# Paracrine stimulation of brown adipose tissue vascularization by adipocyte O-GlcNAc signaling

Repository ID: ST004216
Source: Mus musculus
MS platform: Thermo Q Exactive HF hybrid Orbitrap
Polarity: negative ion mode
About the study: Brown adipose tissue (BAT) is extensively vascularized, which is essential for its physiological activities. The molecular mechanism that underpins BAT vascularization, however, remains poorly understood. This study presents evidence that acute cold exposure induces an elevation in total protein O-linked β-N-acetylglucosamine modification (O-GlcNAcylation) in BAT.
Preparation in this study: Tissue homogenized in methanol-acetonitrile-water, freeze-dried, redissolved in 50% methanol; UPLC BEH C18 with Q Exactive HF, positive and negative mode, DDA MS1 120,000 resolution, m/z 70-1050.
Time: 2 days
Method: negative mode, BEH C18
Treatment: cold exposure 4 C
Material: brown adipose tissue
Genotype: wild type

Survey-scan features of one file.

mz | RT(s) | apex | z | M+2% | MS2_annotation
125.018 | 42 | 1.3e6 | - | - |
452.983 | 42 | 1.2e6 | 1 | - |
130.051 | 42 | 1.2e6 | - | - |
437.009 | 42 | 1.2e6 | - | - |
215.054 | 42 | 1.1e6 | - | - |
259.060 | 42 | 9.9e5 | - | - |
114.056 | 42 | 8.5e5 | - | - |
229.069 | 42 | 7.9e5 | - | - |
202.077 | 42 | 7.6e5 | - | - |
166.018 | 42 | 6.5e5 | - | - |
119.035 | 42 | 5.3e5 | - | - |
101.024 | 42 | 5.1e5 | - | - |
182.044 | 42 | 4.8e5 | - | - |
250.036 | 42 | 4.4e5 | - | - |
147.066 | 42 | 4.2e5 | - | - |
98.007 | 42 | 4.2e5 | - | - |
133.051 | 42 | 4.1e5 | - | - |
283.068 | 42 | 3.9e5 | - | - |
187.001 | 42 | 3.8e5 | - | - |
588.075 | 42 | 3.7e5 | - | - |
520.969 | 42 | 3.6e5 | - | - |
382.100 | 42 | 3.4e5 | - | - |
151.026 | 42 | 6.0e6 | 1 | - |
267.073 | 42 | 3.5e6 | 1 | - |
184.059 | 42 | 2.7e6 | 1 | - |
243.062 | 42 | 2.3e6 | - | - |
180.067 | 42 | 1.8e6 | 1 | - |
111.020 | 42 | 1.4e6 | - | - |
157.012 | 42 | 1.3e6 | - | - |
186.038 | 42 | 7.7e5 | - | - |
164.957 | 42 | 7.5e5 | - | - |
222.049 | 42 | 4.7e5 | - | - |
200.033 | 42 | 4.0e5 | - | - |
172.023 | 42 | 3.7e5 | - | - |
135.031 | 43 | 6.6e6 | 1 | 1 | C5H3N4O-
145.098 | 43 | 1.5e6 | 1 | - |
207.969 | 43 | 8.6e5 | - | - |
203.019 | 43 | 6.9e5 | - | - |
248.054 | 43 | 4.7e5 | - | - |
335.061 | 43 | 4.4e5 | - | - |
104.954 | 43 | 4.2e5 | - | - |
259.982 | 43 | 4.0e5 | - | - |
327.970 | 43 | 3.5e5 | - | - |
213.086 | 43 | 1.1e6 | 1 | - |
343.944 | 43 | 4.1e5 | - | - |
112.986 | 44 | 5.8e7 | 1 | 1 | C2F3O2-
384.935 | 44 | 4.5e5 | - | - |
248.960 | 44 | 1.0e7 | 1 | 1 |
264.934 | 44 | 8.1e6 | 1 | 6 |
180.973 | 44 | 7.2e6 | 1 | 1 |
332.922 | 44 | 3.5e6 | 1 | 6 |
348.896 | 44 | 3.1e6 | 1 | 12 |
196.947 | 44 | 2.6e6 | 1 | 7 |
316.948 | 44 | 2.2e6 | 1 | 2 |
416.883 | 44 | 1.5e6 | 1 | 13 |
400.909 | 44 | 1.2e6 | 1 | 7 |
484.870 | 44 | 1.0e6 | 1 | 12 |
148.044 | 44 | 9.8e5 | - | - |
216.031 | 44 | 8.6e5 | 1 | 4 |
468.896 | 44 | 6.0e5 | 1 | 9 |
552.857 | 44 | 5.2e5 | 1 | 14 |
584.806 | 44 | 4.9e5 | 1 | 26 |
86.986 | 44 | 4.5e5 | - | - |
84.991 | 44 | 4.0e5 | - | - |
652.794 | 44 | 3.8e5 | 1 | 25 |
636.820 | 44 | 3.8e5 | 1 | 23 |
280.908 | 45 | 3.1e6 | 1 | 13 |
364.870 | 45 | 1.4e6 | 1 | 21 |
500.844 | 45 | 1.0e6 | 1 | 19 |
432.857 | 45 | 1.0e6 | 1 | 18 |
568.832 | 45 | 7.0e5 | 1 | 20 |
516.818 | 45 | 5.5e5 | 1 | 35 |
154.974 | 45 | 4.9e5 | - | - |
152.978 | 45 | 4.2e5 | - | - |
448.831 | 45 | 4.1e5 | 1 | 25 |
128.960 | 45 | 1.3e7 | 1 | 7 |
296.882 | 45 | 6.8e5 | - | - |
112.986 | 46 | 5.5e7 | - | - |
241.092 | 46 | 6.4e5 | - | - |
212.921 | 46 | 4.1e5 | - | - |
128.960 | 48 | 9.3e6 | - | - |
89.024 | 50 | 1.2e6 | - | - |
173.104 | 50 | 2.1e6 | 1 | - | C6H14N4O2 [M-H]-
330.078 | 50 | 8.8e5 | 1 | - |
131.083 | 50 | 4.8e5 | - | - |
124.007 | 52 | 1.1e6 | - | - | C2H7NO3S [M-H]-
112.986 | 52 | 4.5e6 | - | - |
151.026 | 53 | 3.6e6 | - | - |
89.024 | 53 | 1.2e6 | - | - |
89.024 | 54 | 1.2e6 | - | - |
117.056 | 54 | 3.7e5 | 1 | - | C5H9O3-
89.024 | 56 | 1.1e6 | - | - |
151.026 | 56 | 7.5e6 | - | - |
111.020 | 56 | 6.2e5 | - | - |
148.044 | 58 | 1.5e6 | 1 | 4 |
135.031 | 58 | 9.0e6 | - | - |
218.103 | 58 | 1.3e6 | - | - | pantothenic acid, C9H17NO5 [M-H]-
151.026 | 59 | 2.9e7 | - | - |
130.087 | 59 | 9.9e5 | - | - |
242.078 | 59 | 4.6e5 | 1 | - |
180.067 | 60 | 5.6e6 | 1 | - | Tyrosine, C9H11NO3 [M-H]-
135.031 | 60 | 1.4e7 | 1 | - |
133.014 | 60 | 6.9e5 | - | - | C4H5O5-
152.023 | 61 | 4.0e5 | 1 | - |
151.026 | 62 | 2.9e7 | 1 | - |
130.087 | 62 | 3.0e6 | - | - |
133.106 | 64 | 5.6e5 | - | - |
243.062 | 65 | 4.1e6 | 1 | 1 |
89.024 | 65 | 9.4e5 | - | - |
131.091 | 65 | 6.2e5 | - | - |
289.068 | 65 | 5.6e5 | 1 | 1 |
279.039 | 66 | 2.4e6 | 1 | 31 |
306.058 | 66 | 1.6e6 | 1 | 1 |
133.106 | 66 | 1.5e6 | 1 | - |
130.087 | 67 | 9.7e6 | 1 | - |
218.103 | 68 | 1.6e6 | 1 | 1 | pantothenic acid, C9H17NO5 [M-H]-
131.091 | 68 | 6.1e5 | 1 | - |
130.087 | 71 | 7.6e6 | - | - | C6H12NO2-
89.024 | 74 | 7.4e5 | - | - |
174.956 | 76 | 3.6e5 | - | - |
130.087 | 77 | 1.2e6 | - | - | C6H12NO2-
89.024 | 83 | 6.6e5 | - | - |
174.956 | 85 | 3.5e5 | - | - |
89.024 | 89 | 6.5e5 | - | - |
89.024 | 93 | 6.4e5 | - | - |
267.073 | 93 | 2.3e6 | - | - |
130.087 | 94 | 4.0e5 | - | - |
89.024 | 97 | 6.9e5 | - | - |
267.073 | 99 | 4.5e6 | 1 | 1 |
330.069 | 99 | 4.5e5 | 1 | - |
89.024 | 102 | 6.4e5 | - | - |
89.024 | 104 | 6.3e5 | - | - |
89.024 | 106 | 5.9e5 | - | - |
89.024 | 108 | 6.0e5 | - | - |
89.024 | 112 | 6.2e5 | - | - |
174.956 | 119 | 3.8e5 | - | - |
174.956 | 122 | 3.7e5 | 1 | - |
89.024 | 123 | 5.8e5 | - | - | C3H5O3-
89.024 | 127 | 5.6e5 | - | - |
174.956 | 127 | 3.6e5 | - | - |
89.024 | 131 | 5.8e5 | - | - |
89.024 | 132 | 6.1e5 | - | - |
174.956 | 133 | 3.9e5 | - | - |
164.072 | 141 | 6.7e6 | - | - | C9H11NO2 [M-H]-
146.966 | 141 | 3.9e5 | - | - |
89.024 | 142 | 6.7e5 | - | - |
173.102 | 144 | 3.9e6 | - | - |
147.045 | 144 | 3.5e5 | 1 | - |
164.072 | 145 | 9.8e6 | 1 | - | C9H11NO2 [M-H]-
165.075 | 145 | 9.5e5 | 1 | - |
89.024 | 145 | 6.3e5 | - | - |
383.114 | 146 | 4.3e5 | 1 | 4 | S-adenosylhomocysteine, C14H20N6O5S [M-H]-
146.966 | 146 | 4.1e5 | - | - |
283.068 | 148 | 5.2e5 | 1 | 1 |
174.956 | 151 | 4.2e5 | - | - |
89.024 | 152 | 5.6e5 | - | - |
89.024 | 153 | 5.6e5 | - | - |
174.956 | 153 | 4.3e5 | - | - |
89.024 | 154 | 5.8e5 | - | - |
89.024 | 158 | 5.6e5 | - | - |
89.024 | 161 | 5.9e5 | - | - |
495.101 | 163 | 4.2e5 | 2 | - |
172.991 | 165 | 5.2e5 | 1 | 5 |
89.024 | 165 | 6.0e5 | - | - |
182.046 | 165 | 5.8e5 | 1 | 1 |
174.956 | 167 | 4.4e5 | - | - |
209.990 | 170 | 4.8e5 | - | - | C5H8NO4S2-
89.024 | 173 | 5.6e5 | - | - |
209.990 | 175 | 7.9e5 | 1 | 9 | C5H8NO4S2-
146.966 | 175 | 5.3e5 | - | - |
212.002 | 177 | 6.4e5 | 1 | 4 | Indoxyl sulfate, C8H7NO4S [M-H]-
208.114 | 177 | 9.4e6 | 1 | 1 |
207.108 | 178 | 6.2e5 | - | - |
89.024 | 179 | 6.4e5 | - | - |
203.083 | 179 | 3.8e6 | 1 | - | Tryptophan, C11H12N2O2 [M-H]-
146.966 | 179 | 5.3e5 | - | - |
89.024 | 184 | 6.0e5 | - | - |
89.024 | 188 | 5.6e5 | - | - |
174.956 | 188 | 4.3e5 | - | - |
174.956 | 190 | 4.3e5 | - | - |
89.024 | 190 | 5.5e5 | - | - |
89.024 | 192 | 5.7e5 | - | - |
174.956 | 192 | 4.5e5 | - | - |
192.067 | 195 | 3.7e5 | 1 | 1 | C10H10NO3-
89.024 | 197 | 5.6e5 | - | - |
89.024 | 197 | 5.8e5 | - | - |
146.966 | 200 | 4.0e5 | - | - |
146.966 | 201 | 3.9e5 | - | - |
174.956 | 204 | 4.4e5 | - | - |
146.966 | 204 | 3.9e5 | - | - |
146.966 | 208 | 4.1e5 | - | - |
520.607 | 211 | 4.7e5 | 2 | - |
174.956 | 211 | 4.4e5 | - | - |
356.081 | 213 | 6.4e5 | 2 | - |
89.024 | 214 | 5.9e5 | - | - |
784.154 | 216 | 3.1e6 | 1 | 6 |
713.173 | 216 | 2.1e6 | 1 | 7 |
89.024 | 219 | 6.1e5 | - | - |
174.956 | 220 | 4.2e5 | - | - |
260.060 | 227 | 1.2e6 | 1 | 4 | C10H14NO5S-
146.966 | 229 | 5.4e5 | - | - |
89.024 | 230 | 5.7e5 | - | - |
89.024 | 231 | 5.7e5 | - | - |
89.024 | 235 | 5.7e5 | - | - |
89.024 | 241 | 5.8e5 | - | - |
146.966 | 241 | 5.6e5 | - | - |
174.956 | 242 | 4.6e5 | - | - |
89.024 | 246 | 5.9e5 | - | - |
172.098 | 246 | 1.0e6 | 1 | 1 |
89.024 | 249 | 5.6e5 | - | - |
89.024 | 250 | 5.4e5 | - | - |
168.989 | 251 | 1.4e6 | 1 | - |
212.979 | 251 | 5.9e5 | 1 | - | C4HF7O2 [M-H]-
174.956 | 252 | 4.5e5 | - | - |
89.024 | 252 | 5.6e5 | - | - |
89.024 | 254 | 5.9e5 | - | - |
174.956 | 255 | 4.5e5 | - | - |
146.966 | 259 | 6.1e5 | - | - |
89.024 | 259 | 5.7e5 | - | - |
146.966 | 261 | 6.2e5 | - | - |
89.024 | 261 | 5.7e5 | - | - |
89.024 | 262 | 5.9e5 | - | - |
438.127 | 268 | 5.4e5 | 1 | 2 |
421.136 | 268 | 3.8e5 | 1 | 2 | C18H21N4O8-
89.024 | 269 | 5.9e5 | - | - |
174.956 | 269 | 4.8e5 | - | - |
89.024 | 270 | 5.7e5 | - | - |
146.966 | 272 | 6.2e5 | - | - |
89.024 | 273 | 5.7e5 | - | - |
146.966 | 276 | 6.7e5 | - | - |
89.024 | 279 | 5.8e5 | - | - |
89.024 | 281 | 6.2e5 | - | - |
146.966 | 286 | 7.2e5 | - | - |
89.024 | 297 | 5.6e5 | - | - | C3H5O3-
89.024 | 298 | 6.2e5 | - | - | C3H5O3-
89.024 | 301 | 5.8e5 | - | - |
146.966 | 301 | 7.0e5 | - | - |
159.103 | 304 | 4.7e5 | 1 | - |
174.956 | 309 | 4.2e5 | - | - |
89.024 | 310 | 5.9e5 | - | - |
89.024 | 316 | 5.8e5 | - | - |
146.966 | 320 | 7.3e5 | - | - |
89.024 | 320 | 5.9e5 | - | - |
89.024 | 323 | 5.8e5 | - | - |
146.966 | 327 | 7.6e5 | - | - |
89.024 | 329 | 6.2e5 | - | - |
89.024 | 340 | 5.9e5 | - | - |
89.024 | 342 | 6.1e5 | - | - |
89.024 | 345 | 6.3e5 | - | - |
112.986 | 345 | 3.5e5 | - | - |
146.966 | 346 | 7.7e5 | - | - |
89.024 | 352 | 6.0e5 | - | - | C3H5O3-
89.024 | 353 | 5.9e5 | - | - | C3H5O3-
89.024 | 356 | 6.0e5 | - | - | C3H5O3-
89.024 | 358 | 6.3e5 | - | - | C3H5O3-
89.024 | 361 | 5.9e5 | - | - |
146.966 | 363 | 8.0e5 | - | - |
89.024 | 369 | 6.2e5 | - | - |
112.986 | 376 | 4.1e5 | - | - | C2F3O2-
221.082 | 377 | 1.2e6 | 1 | 1 | C12H13O4-
89.024 | 377 | 6.1e5 | - | - |
112.986 | 380 | 4.4e5 | - | - | C2F3O2-
89.024 | 385 | 6.0e5 | - | - |
112.986 | 389 | 4.5e5 | - | - |
327.127 | 391 | 3.6e5 | 1 | 3 | C16H23O5S-
242.176 | 394 | 9.7e5 | 1 | 1 | C13H24NO3-
89.024 | 394 | 6.0e5 | - | - |
112.986 | 398 | 4.7e5 | - | - | C2F3O2-
232.044 | 399 | 8.4e5 | 1 | 4 |
112.986 | 399 | 4.7e5 | - | - | C2F3O2-
112.986 | 401 | 4.9e5 | - | - |
89.024 | 406 | 6.2e5 | - | - |
112.986 | 407 | 4.8e5 | - | - |
89.024 | 408 | 6.0e5 | - | - |
146.966 | 414 | 8.3e5 | - | - |
89.024 | 421 | 6.2e5 | - | - |
341.143 | 421 | 3.5e5 | 1 | 4 |
112.986 | 424 | 5.5e5 | - | - |
112.986 | 428 | 5.6e5 | - | - |
391.213 | 431 | 5.0e5 | 1 | 2 |
305.082 | 437 | 8.0e5 | 1 | 1 |
112.986 | 437 | 5.8e5 | - | - | C2F3O2-
293.176 | 440 | 5.3e6 | 1 | 1 |
89.024 | 440 | 6.0e5 | - | - |
236.105 | 440 | 5.2e5 | 1 | - |
112.986 | 441 | 5.5e5 | - | - | C2F3O2-
89.024 | 448 | 5.7e5 | - | - |
338.197 | 456 | 1.4e6 | 1 | 1 |
328.168 | 456 | 4.6e5 | 1 | 29 |
431.171 | 456 | 2.1e6 | 1 | 3 |
421.142 | 456 | 8.8e5 | 1 | 29 |
112.986 | 456 | 7.4e5 | - | - |
165.019 | 456 | 5.5e5 | 1 | 1 |
213.150 | 458 | 2.2e6 | 1 | - | C12H21O3-
89.024 | 458 | 5.4e5 | - | - |
239.060 | 458 | 3.5e5 | 1 | 9 | C8H15O6S-
213.150 | 462 | 1.2e6 | 1 | - | C12H21O3-
89.024 | 465 | 5.2e5 | - | - |
112.986 | 466 | 5.7e5 | - | - |
89.024 | 469 | 5.4e5 | - | - |
112.986 | 475 | 6.6e5 | - | - |
215.165 | 488 | 2.6e6 | 1 | - |
269.131 | 488 | 5.4e5 | 1 | - |
309.207 | 489 | 5.2e5 | 1 | 1 | C18H29O4-
89.024 | 490 | 5.6e5 | - | - | C3H5O3-
112.986 | 490 | 8.3e5 | - | - |
459.202 | 490 | 5.3e5 | 1 | 3 |
449.174 | 490 | 4.8e5 | 1 | 26 |
239.165 | 492 | 6.7e6 | 1 | 1 |
89.024 | 492 | 6.0e5 | - | - | C3H5O3-
307.153 | 492 | 4.5e5 | 1 | - |
324.143 | 492 | 3.5e5 | 1 | - |
313.238 | 497 | 3.4e5 | 1 | - | FA 18:1;O2, C18H34O4 [M-H]-
89.024 | 505 | 5.6e5 | - | - |
310.239 | 506 | 1.7e6 | 1 | 1 |
112.986 | 507 | 9.0e5 | - | - |
313.238 | 507 | 3.6e5 | 1 | - | FA 18:1;O2, C18H34O4 [M-H]-
263.165 | 507 | 2.3e6 | 1 | - | C16H23O3-
89.024 | 507 | 5.7e5 | - | - |
241.181 | 508 | 1.2e6 | 1 | 1 | C14H25O3-
233.155 | 515 | 4.4e5 | 1 | - | C15H21O2-
311.223 | 516 | 4.6e5 | 1 | - |
295.228 | 516 | 3.6e5 | 1 | - |
89.024 | 517 | 5.4e5 | - | - |
241.181 | 517 | 5.5e6 | 1 | 1 | C14H25O3-
309.168 | 518 | 5.3e5 | 1 | - | C15H26NaO5-
326.158 | 518 | 4.1e5 | 1 | - |
501.300 | 523 | 1.5e6 | 1 | 3 | C25H45N2O6S-
317.212 | 525 | 1.8e6 | 1 | 2 |
293.212 | 526 | 6.5e5 | 1 | - | C18H29O3-
267.196 | 530 | 4.8e6 | 1 | 1 |
335.184 | 530 | 4.0e5 | 1 | - |
265.148 | 531 | 2.6e6 | 1 | 4 | C12H25O4S-
277.181 | 531 | 1.9e6 | 1 | 1 | C17H25O3-
271.228 | 531 | 7.5e5 | 1 | - | C16H31O3-
295.228 | 532 | 4.8e6 | 1 | 1 |
293.212 | 532 | 1.5e6 | 1 | 2 | C18H29O3-
311.223 | 532 | 5.1e5 | 1 | - | C18H31O4-
297.153 | 532 | 1.1e7 | 1 | 4 | C16H25O3S-
365.140 | 532 | 8.1e5 | 1 | 3 | C17H26NaO5S-
382.130 | 532 | 4.0e5 | 1 | 5 |
89.024 | 533 | 5.7e5 | - | - |
243.196 | 536 | 4.0e6 | 1 | 1 |
221.155 | 536 | 1.1e6 | 1 | - |
342.265 | 537 | 4.2e5 | 1 | - |
332.236 | 537 | 3.8e5 | 1 | 29 |
343.228 | 540 | 5.7e5 | 1 | - |
503.315 | 540 | 4.0e5 | 1 | - | C25H47N2O6S-
223.170 | 541 | 1.4e6 | 1 | - |
271.228 | 541 | 3.5e5 | 1 | - | C16H31O3-
319.228 | 542 | 5.2e6 | 1 | 2 | C20H31O3-
387.215 | 542 | 4.0e5 | 1 | - | C21H32NaO5-
297.243 | 543 | 1.0e6 | 1 | 1 |
293.212 | 543 | 4.6e5 | 1 | - | C18H29O3-
309.174 | 545 | 4.2e5 | 1 | - |
112.986 | 546 | 8.3e5 | 1 | 1 | C2F3O2-
617.275 | 546 | 4.7e5 | 1 | 6 | LPI 20:5, C29H47O12P [M-H]-
295.228 | 546 | 6.4e5 | 1 | 1 |
379.156 | 548 | 1.7e6 | 1 | 4 | C18H28NaO5S-
396.146 | 548 | 8.4e5 | 1 | 3 |
165.019 | 548 | 5.6e5 | - | - |
645.327 | 548 | 4.2e5 | 1 | 5 |
311.168 | 549 | 2.8e7 | 1 | 4 | C17H27O3S-
447.143 | 549 | 4.2e5 | 1 | 4 |
89.024 | 550 | 5.9e5 | - | - |
321.243 | 551 | 4.8e5 | 1 | - |
269.212 | 551 | 5.1e6 | 1 | 1 | C16H29O3-
617.275 | 551 | 6.9e5 | 1 | 6 | LPI 20:5, C29H47O12P [M-H]-
529.331 | 552 | 4.7e5 | 1 | - |
249.186 | 555 | 4.9e5 | 1 | - |
271.228 | 555 | 4.2e5 | 1 | - | C16H31O3-
421.227 | 557 | 1.3e6 | 1 | 3 |
249.186 | 559 | 1.4e6 | 1 | - |
112.986 | 560 | 8.6e5 | - | - | C2F3O2-
165.019 | 560 | 8.1e5 | - | - |
619.291 | 561 | 1.1e7 | 1 | 6 | LPI 20:4, C29H49O12P [M-H]-
225.186 | 561 | 9.8e5 | - | - |
555.348 | 561 | 4.1e5 | 1 | - |
295.228 | 561 | 4.6e7 | 1 | 1 | C18H31O3-
595.289 | 561 | 5.9e6 | 1 | 5 | LPI 18:2, C27H49O12P [M-H]-
591.463 | 561 | 1.5e6 | 1 | - | C36H63O6-
363.215 | 561 | 8.7e5 | 1 | - | C19H32NaO5-
331.204 | 561 | 6.2e5 | 1 | 31 |
568.268 | 562 | 5.4e5 | 1 | 7 |
544.267 | 562 | 4.5e5 | 1 | - |
121.030 | 562 | 4.1e5 | - | - |
73.808 | 562 | 3.7e5 | - | - |
520.267 | 562 | 1.8e6 | 1 | 4 | C24H43NO9P-
347.171 | 562 | 1.1e6 | 1 | 5 | C16H27O8-
498.262 | 562 | 9.6e5 | 1 | 3 | LPE 20:5, C25H42NO7P [M-H]-
325.184 | 563 | 3.1e7 | 1 | 4 | C18H29O3S-
507.273 | 564 | 6.1e6 | 1 | 4 |
293.179 | 564 | 1.6e6 | 1 | 4 | C14H29O4S-
393.172 | 564 | 1.2e6 | 1 | 4 | C19H30NaO5S-
432.221 | 564 | 5.0e5 | 1 | 4 | C24H34NO4S-
434.237 | 565 | 6.0e5 | 1 | - |
378.232 | 565 | 3.5e5 | 1 | - |
386.237 | 566 | 4.5e6 | 1 | 3 |
299.259 | 566 | 1.2e6 | 1 | - |
619.291 | 566 | 1.8e7 | 1 | 6 | LPI 20:4, C29H49O12P [M-H]-
